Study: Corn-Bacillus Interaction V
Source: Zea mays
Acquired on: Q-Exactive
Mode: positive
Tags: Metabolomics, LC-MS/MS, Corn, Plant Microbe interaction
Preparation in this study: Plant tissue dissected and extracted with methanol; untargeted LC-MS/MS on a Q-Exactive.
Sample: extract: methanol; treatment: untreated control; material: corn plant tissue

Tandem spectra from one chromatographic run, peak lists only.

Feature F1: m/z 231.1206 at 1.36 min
Peak m/z:
231.120 164.983 166.981 84.960 204.933 176.939 208.959 188.997 86.096 158.928 222.948 190.995 122.963 194.951 174.130 186.114 145.029 226.967
relative abundance:
1.00 0.16 0.08 0.06 0.05 0.05 0.04 0.04 0.04 0.04 0.03 0.02 0.02 0.02 0.02 0.02 0.01 0.01

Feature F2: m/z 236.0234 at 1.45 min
Peak m/z:
213.007 231.017 177.055 213.926 121.028 214.014 218.980 179.108 194.999 201.924 90.977 196.062 84.960 172.954 203.941
relative abundance:
1.00 0.50 0.30 0.27 0.26 0.11 0.09 0.05 0.05 0.05 0.05 0.04 0.04 0.04 0.03

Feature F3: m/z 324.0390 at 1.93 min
Peak m/z:
291.038 273.028 307.151 301.027 214.017 274.035 302.065 292.046 232.931 84.960 307.125 229.041 239.024 257.035 181.052 86.097 102.971 302.033
relative abundance:
1.00 0.82 0.27 0.26 0.16 0.15 0.14 0.09 0.07 0.07 0.07 0.06 0.05 0.05 0.05 0.05 0.04 0.04

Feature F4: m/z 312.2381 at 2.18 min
Peak m/z:
312.239 248.900 103.077 266.916 288.933 84.961 210.924 181.086 192.914 147.104 185.124 220.909 115.077 238.918 204.935 231.104 89.060 206.051
relative abundance:
1.00 0.52 0.39 0.33 0.21 0.19 0.18 0.18 0.17 0.15 0.12 0.09 0.08 0.07 0.06 0.06 0.05 0.05

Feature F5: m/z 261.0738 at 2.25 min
Peak m/z:
261.078 90.977 237.909 245.084 197.014 203.072 121.029 84.960 215.024 95.086 105.035 232.295 168.972 148.820 116.054
relative abundance:
1.00 0.46 0.30 0.12 0.09 0.07 0.07 0.07 0.07 0.05 0.05 0.04 0.04 0.04 0.04

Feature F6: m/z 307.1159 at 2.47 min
Peak m/z:
307.119 289.146 81.070 220.909 84.960 245.120 139.004 175.113 159.118 177.057 124.883 125.061 118.067
relative abundance:
1.00 0.05 0.04 0.03 0.03 0.03 0.03 0.03 0.03 0.02 0.02 0.02 0.02

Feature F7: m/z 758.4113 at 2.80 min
Peak m/z:
184.074 344.181 227.104 217.136 588.313 199.111 229.122 86.097 345.189 589.318 690.019 459.053 245.132 228.107 198.201 254.881 199.129 82.100
relative abundance:
1.00 0.74 0.42 0.38 0.30 0.29 0.24 0.10 0.09 0.08 0.07 0.07 0.07 0.07 0.06 0.06 0.06 0.05

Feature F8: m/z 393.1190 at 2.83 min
Peak m/z:
151.039 347.175 178.063 197.045 149.023 196.073 150.029 348.184 249.104 191.062 125.061 163.041 135.045 177.056 289.135 195.067 165.057 181.052
relative abundance:
1.00 0.59 0.45 0.41 0.39 0.29 0.19 0.14 0.14 0.13 0.11 0.10 0.10 0.10 0.09 0.05 0.05 0.05

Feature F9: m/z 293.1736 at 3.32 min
Peak m/z:
293.171 189.130 81.071 277.148 95.086 119.087 90.977 107.086 121.102 109.102 85.066 145.102 123.118 231.141 275.204 276.107 157.103 105.071
relative abundance:
1.00 0.09 0.09 0.09 0.09 0.08 0.08 0.07 0.07 0.07 0.07 0.07 0.07 0.06 0.06 0.06 0.06 0.06

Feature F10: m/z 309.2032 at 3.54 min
Peak m/z:
309.203 93.071 105.071 81.071 293.178 107.087 123.118 95.086 121.066 109.066 97.065 275.170 273.154 291.197 161.133 95.050 273.192 121.102
relative abundance:
1.00 0.02 0.02 0.02 0.02 0.02 0.02 0.01 0.01 0.01 0.01 0.01 0.01 0.01 0.01 0.01 0.01 0.01

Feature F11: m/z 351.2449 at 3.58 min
Peak m/z:
101.060 321.076 230.140 277.085 335.097 90.978 102.064 309.116 81.070
relative abundance:
1.00 0.12 0.12 0.10 0.08 0.07 0.06 0.05 0.04

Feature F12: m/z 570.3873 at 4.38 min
Peak m/z:
131.070 103.075 115.077 117.092 189.115 132.075 447.354 140.070
relative abundance:
1.00 0.16 0.11 0.10 0.09 0.08 0.06 0.06

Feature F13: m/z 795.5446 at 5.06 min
Peak m/z:
795.544 794.542
relative abundance:
1.00 0.01

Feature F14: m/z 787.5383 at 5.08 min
Peak m/z:
131.070 184.073 103.075 117.091 115.077 132.074 86.096 447.348 185.077 175.135 125.000 189.115
relative abundance:
1.00 0.50 0.16 0.12 0.07 0.06 0.06 0.05 0.05 0.04 0.03 0.03

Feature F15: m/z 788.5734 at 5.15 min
Peak m/z:
117.091 115.075 175.133 184.073 97.065 233.174 447.347 99.080 101.096 87.044 116.080 118.094 185.077 131.070 448.349 173.118 291.216 86.097
relative abundance:
1.00 0.77 0.34 0.31 0.15 0.12 0.12 0.06 0.06 0.06 0.05 0.05 0.05 0.04 0.04 0.03 0.03 0.03

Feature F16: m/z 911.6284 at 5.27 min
Peak m/z:
911.628 117.091
relative abundance:
1.00 0.01

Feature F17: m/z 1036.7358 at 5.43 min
Peak m/z:
131.070 103.075 117.091 132.074 189.112 447.347 175.133 115.075
relative abundance:
1.00 0.16 0.13 0.06 0.05 0.05 0.05 0.03
